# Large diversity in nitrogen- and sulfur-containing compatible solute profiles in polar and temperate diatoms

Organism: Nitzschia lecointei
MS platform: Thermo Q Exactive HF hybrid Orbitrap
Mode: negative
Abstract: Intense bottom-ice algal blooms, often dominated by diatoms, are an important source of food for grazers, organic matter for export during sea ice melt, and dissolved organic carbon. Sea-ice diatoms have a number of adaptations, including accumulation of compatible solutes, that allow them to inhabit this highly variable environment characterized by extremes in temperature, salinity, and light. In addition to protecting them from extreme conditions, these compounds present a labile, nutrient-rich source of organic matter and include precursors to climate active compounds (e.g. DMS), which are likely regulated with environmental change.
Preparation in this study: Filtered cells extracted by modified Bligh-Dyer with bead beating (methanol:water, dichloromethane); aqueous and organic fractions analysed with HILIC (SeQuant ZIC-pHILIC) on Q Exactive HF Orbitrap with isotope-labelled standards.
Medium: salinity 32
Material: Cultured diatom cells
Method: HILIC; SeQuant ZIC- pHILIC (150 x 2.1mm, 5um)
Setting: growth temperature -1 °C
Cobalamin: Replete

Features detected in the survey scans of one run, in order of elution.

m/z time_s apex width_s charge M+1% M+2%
271.075 1120 1.3e5 7 - - -
130.040 1121 5.4e5 7 - - -
61.027 1121 3.4e5 19 - - -
173.083 1121 2.3e5 44 - - -
213.084 1121 2.3e5 38 - - -
114.935 1121 1.6e5 9 - - -
166.054 1121 1.3e5 32 - - -
72.008 1121 1.1e5 10 - - -
171.012 1122 1.8e5 53 - - -
117.018 1123 1.7e5 43 - - -
110.043 1123 1.1e5 8 - - -
114.055 1123 8.1e4 8 - - -
60.979 1124 2.8e5 54 - - -
229.062 1124 1.5e5 28 - - -
337.906 1124 1.4e5 6 - - -
84.008 1126 1.7e5 17 - - -
227.473 1127 1.9e5 17 - - -
121.028 1127 1.8e5 15 - - -
156.077 1127 1.7e5 31 - - -
73.028 1127 1.4e5 9 - - -
157.011 1127 9.7e4 6 - - -
145.097 1128 9.4e4 9 - - -
63.999 1129 1.9e5 16 - - -
61.017 1130 5.4e5 12 - - -
253.077 1130 1.7e5 25 - - -
61.017 1133 4.3e5 13 - - -
61.005 1133 3.0e5 5 - - -
89.023 1133 9.2e4 6 - - -
128.034 1134 1.1e5 19 - - -
112.998 1134 9.5e4 11 - - -
164.046 1135 1.9e5 16 - - -
216.089 1135 1.6e5 9 - - -
225.089 1135 1.6e5 14 - - -
165.019 1135 1.4e5 34 - - -
133.059 1135 1.3e5 6 - - -
271.075 1135 1.1e5 10 - - -
88.003 1135 1.0e5 5 - - -
238.949 1135 9.9e4 11 - - -
61.027 1136 3.6e5 31 - - -
115.075 1136 1.3e5 41 - - -
110.024 1137 1.2e5 11 - - -
189.078 1138 3.6e5 10 - - -
110.043 1138 2.0e5 16 - - -
134.071 1138 1.8e5 14 - - -
123.019 1138 1.6e5 6 - - -
72.008 1138 1.6e5 12 - - -
191.057 1138 1.4e5 9 - - -
135.030 1138 1.1e5 7 - - -
138.030 1138 9.8e4 8 - - -
118.941 1138 8.5e4 16 - - -
60.957 1139 2.4e5 7 - - -
171.067 1140 4.2e5 8 - - -
201.078 1140 1.5e5 30 - - -
139.050 1140 1.4e5 9 - - -
116.024 1141 2.6e5 11 - - -
89.013 1141 1.8e5 8 - - -
195.086 1141 1.7e5 36 - - -
91.021 1141 1.4e5 32 - - -
60.957 1143 3.3e5 22 - - -
94.992 1143 9.3e4 7 - - -
61.998 1144 2.1e5 6 - - -
256.947 1145 8.5e4 12 - - -
69.008 1146 2.0e5 6 - - -
112.039 1146 1.5e5 10 - - -
67.029 1147 1.9e5 8 - - -
96.056 1147 1.9e5 34 - - -
174.067 1147 1.4e5 16 - - -
133.059 1147 1.0e5 6 - - -
61.027 1148 3.1e5 11 - - -
114.935 1148 8.9e4 18 - - -
135.055 1149 1.8e5 11 - - -
89.013 1149 1.6e5 16 - - -
272.924 1149 1.1e5 8 - - -
61.017 1151 6.5e5 13 - - -
60.869 1152 6.7e5 9 - - -
60.967 1152 6.1e5 13 - - -
227.470 1154 2.1e5 43 - - -
166.054 1154 1.8e5 17 - - -
87.019 1154 1.1e5 32 - - -
65.997 1154 6.9e5 4 - - -
110.035 1154 3.9e5 6 - - -
120.019 1154 2.2e5 4 - - -
134.071 1154 2.0e5 44 - - -
84.008 1154 1.9e5 23 - - -
110.024 1154 1.8e5 11 - - -
72.992 1154 1.3e5 18 - - -
84.019 1154 1.3e5 6 - - -
112.998 1154 8.6e4 10 - - -
191.093 1155 1.2e5 12 - - -
214.933 1155 1.1e5 12 - - -
184.062 1156 1.4e5 8 - - -
88.003 1158 1.8e5 13 - - -
114.935 1158 1.4e5 20 - - -
206.163 1158 1.0e5 7 - - -
61.003 1159 6.4e5 8 - - -
60.947 1159 4.3e5 25 - - -
141.001 1159 1.2e5 10 - - -
98.035 1159 1.2e5 12 - - -
99.008 1159 1.1e5 8 - - -
105.935 1160 1.2e5 7 - - -
138.019 1161 1.2e5 8 - - -
165.040 1161 7.6e4 11 - - -
213.084 1163 1.7e5 13 - - -
136.939 1163 1.7e5 69 - - -
128.034 1163 1.4e5 35 - - -
337.906 1163 1.3e5 27 - - -
127.050 1164 1.5e5 24 - - -
96.968 1164 1.4e5 9 - - -
130.040 1167 7.1e5 22 - - -
133.051 1167 6.3e5 7 - - -
171.067 1167 5.4e5 10 - - -
121.040 1167 4.5e5 6 - - -
162.066 1167 4.1e5 11 - - -
186.078 1167 4.1e5 17 - - -
149.046 1167 3.9e5 27 - - -
144.056 1167 3.5e5 6 - - -
119.024 1167 3.0e5 19 - - -
210.078 1167 2.2e5 17 - - -
216.089 1167 2.2e5 6 - - -
193.073 1167 2.1e5 21 - - -
61.010 1167 1.9e5 33 - - -
108.056 1167 1.8e5 49 - - -
84.008 1167 1.7e5 7 - - -
200.094 1167 1.7e5 7 - - -
158.046 1167 1.5e5 20 - - -
176.046 1167 1.2e5 18 - - -
60.957 1167 2.7e5 24 - - -
201.078 1167 2.1e5 25 - - -
120.019 1167 1.5e5 15 - - -
91.021 1167 1.5e5 34 - - -
135.030 1167 1.2e5 14 - - -
100.003 1167 9.5e4 8 - - -
165.077 1168 1.4e5 8 - - -
99.008 1168 1.1e5 7 - - -
90.009 1169 5.6e5 12 - - -
96.056 1169 2.0e5 5 - - -
150.030 1169 1.6e5 9 - - -
151.050 1169 9.7e4 4 - - -
157.012 1169 9.5e4 7 - - -
61.027 1170 3.2e5 9 - - -
165.018 1170 1.2e5 20 - - -
164.082 1170 1.1e5 9 - - -
228.070 1170 8.3e4 7 - - -
112.998 1172 1.3e5 30 - - -
98.035 1172 1.0e5 10 - - -
246.930 1173 1.1e5 17 - - -
141.001 1174 1.2e5 7 - - -
119.060 1175 1.6e5 10 - - -
228.089 1175 1.5e5 21 - - -
188.057 1178 1.7e5 23 - - -
87.019 1178 1.7e5 11 - - -
214.933 1178 1.0e5 7 - - -
84.008 1179 1.8e5 17 - - -
96.969 1179 1.3e5 7 - - -
66.009 1180 5.5e5 29 - - -
108.019 1180 4.6e5 7 - - -
166.061 1180 2.1e5 25 - - -
227.467 1180 2.1e5 27 - - -
138.030 1180 1.8e5 25 - - -
84.019 1180 1.7e5 12 - - -
150.030 1180 1.6e5 14 - - -
67.029 1181 2.4e5 25 - - -
174.067 1181 1.5e5 22 - - -
100.039 1182 1.7e5 19 - - -
60.869 1182 5.9e5 9 - - -
61.003 1183 4.2e5 12 - - -
60.958 1183 2.3e5 7 - - -
95.979 1183 8.9e4 11 - - -
89.013 1184 1.5e5 8 - - -
114.935 1184 1.1e5 13 - - -
107.037 1185 1.4e5 7 - - -
230.967 1186 1.4e5 33 - - -
192.972 1187 1.1e5 15 - - -
176.932 1187 1.0e5 10 - - -
94.992 1188 1.0e5 9 - - -
61.027 1189 2.7e5 27 - - -
157.051 1190 6.8e5 15 - - -
200.094 1190 1.4e5 12 - - -
117.019 1190 1.4e5 13 - - -
61.004 1193 6.2e5 7 - - -
132.983 1195 6.7e5 22 - - -
112.039 1195 1.3e5 11 - - -
97.040 1196 2.9e5 12 - - -
61.006 1196 1.9e5 14 - - -
102.055 1196 9.3e4 15 - - -
84.008 1197 1.9e5 6 - - -
127.050 1197 1.6e5 7 - - -
98.035 1197 1.4e5 19 - - -
137.046 1197 1.3e5 10 - - -
171.011 1197 1.3e5 17 - - -
89.023 1197 1.2e5 7 - - -
119.060 1197 1.2e5 8 - - -
76.987 1197 1.2e5 16 - - -
137.940 1197 9.0e4 12 - - -
191.975 1200 1.3e5 12 - - -
246.930 1200 8.9e4 8 - - -
227.467 1201 2.2e5 16 - - -
214.081 1201 2.2e5 17 - - -
128.034 1202 1.5e5 32 - - -
87.044 1202 9.8e4 14 - - -
